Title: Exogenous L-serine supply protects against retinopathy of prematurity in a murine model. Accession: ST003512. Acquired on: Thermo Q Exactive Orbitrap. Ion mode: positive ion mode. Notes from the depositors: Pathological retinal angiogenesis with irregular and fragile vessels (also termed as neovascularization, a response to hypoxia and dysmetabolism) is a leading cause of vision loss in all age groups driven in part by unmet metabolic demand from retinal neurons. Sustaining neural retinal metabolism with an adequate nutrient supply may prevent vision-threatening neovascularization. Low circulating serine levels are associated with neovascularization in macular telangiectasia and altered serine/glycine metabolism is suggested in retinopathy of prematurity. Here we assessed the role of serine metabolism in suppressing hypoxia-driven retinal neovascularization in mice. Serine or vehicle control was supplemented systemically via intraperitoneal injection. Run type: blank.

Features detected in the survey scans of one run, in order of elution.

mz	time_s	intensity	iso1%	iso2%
196.1254	259	3.7e4	-	-
322.0411	259	2.2e4	-	-
155.1062	259	2.0e4	-	-
212.1486	259	1.6e4	-	-
234.0065	259	1.4e4	-	-
228.1335	259	8.2e3	-	-
355.9332	259	8.0e3	-	-
123.1168	259	7.5e3	-	-
232.0083	260	2.6e4	-	-
311.9834	260	1.3e4	-	-
208.1267	260	1.1e4	-	-
151.1113	260	7.5e3	-	-
198.1482	260	6.4e3	-	-
139.0864	262	4.6e4	-	-
129.1021	262	4.3e4	-	-
155.0810	262	4.2e4	-	-
100.0396	262	4.1e4	-	-
187.0033	262	4.0e4	-	-
134.0711	262	3.9e4	-	-
150.0658	262	3.8e4	-	-
148.0865	262	3.6e4	-	-
135.0663	262	3.5e4	-	-
151.0611	262	3.5e4	-	-
139.0499	262	3.1e4	-	-
161.0818	262	3.1e4	-	-
177.1122	262	2.7e4	-	-
175.0973	262	2.6e4	-	-
150.0771	262	2.5e4	-	-
225.0973	262	2.3e4	-	-
166.1077	262	2.2e4	-	-
121.0760	262	1.8e4	-	-
202.1080	262	1.8e4	-	-
221.1148	262	1.7e4	-	-
151.0862	262	1.7e4	-	-
132.0653	262	1.5e4	-	-
204.1228	262	1.5e4	-	-
203.1384	263	3.8e4	-	-
251.0460	263	7.0e3	-	-
225.1261	263	6.9e3	-	-
233.0161	264	3.5e4	-	-
391.9595	264	1.9e4	-	-
235.0144	264	1.4e4	-	-
313.9819	264	8.4e3	-	-
321.0462	264	6.5e3	-	-
285.2972	266	3.1e4	-	-
664.4552	266	6.4e3	-	-
292.0700	266	5.7e3	-	-
144.9506	267	3.9e4	-	-
151.0750	267	9.4e3	-	-
342.2629	268	1.2e4	-	-
250.0854	268	1.1e4	-	-
133.0758	268	1.0e4	-	-
184.1326	268	5.7e3	-	-
110.0602	270	1.7e4	-	-
421.3341	270	6.2e3	-	-
341.0922	270	6.2e3	-	-
200.1832	271	9.2e3	-	-
164.1358	271	6.7e3	-	-
181.0854	271	6.1e3	-	-
199.0959	271	6.0e3	-	-
220.9901	271	5.9e3	-	-
144.1381	271	5.6e3	-	-
74.1085	272	9.8e3	-	-
98.0968	272	8.0e3	-	-
297.1413	273	9.3e3	-	-
420.9514	273	7.7e3	-	-
139.0976	273	6.8e3	-	-
140.0704	275	7.4e3	-	-
189.0402	275	6.0e3	-	-
152.0994	276	2.1e4	-	-
209.1529	276	7.1e3	-	-
188.1275	276	6.4e3	-	-
145.0132	279	3.9e4	-	-
515.4117	279	9.6e3	-	-
124.0523	280	8.6e3	-	-
119.0604	280	8.5e3	-	-
133.0314	280	6.9e3	-	-
228.1200	281	7.9e3	-	-
123.0800	283	1.9e4	-	-
123.0306	283	1.2e4	-	-
391.2832	283	1.1e4	-	-
151.0113	283	7.7e3	-	-
113.0347	283	7.1e3	-	-
343.1306	283	5.9e3	-	-
73.0654	284	6.7e3	-	-
135.1013	284	6.2e3	-	-
221.8162	284	5.9e3	-	-
420.3177	285	7.9e3	-	-
352.9083	285	6.5e3	-	-
270.0534	287	1.2e4	-	-
259.1222	287	1.0e4	-	-
293.0673	287	7.3e3	-	-
184.0600	287	6.4e3	-	-
342.9741	287	6.0e3	-	-
395.9186	287	5.8e3	-	-
150.0546	287	5.6e3	-	-
212.1638	288	5.7e3	-	-
224.9874	289	1.4e4	-	-
351.0704	289	6.8e3	-	-
343.9175	289	6.2e3	-	-
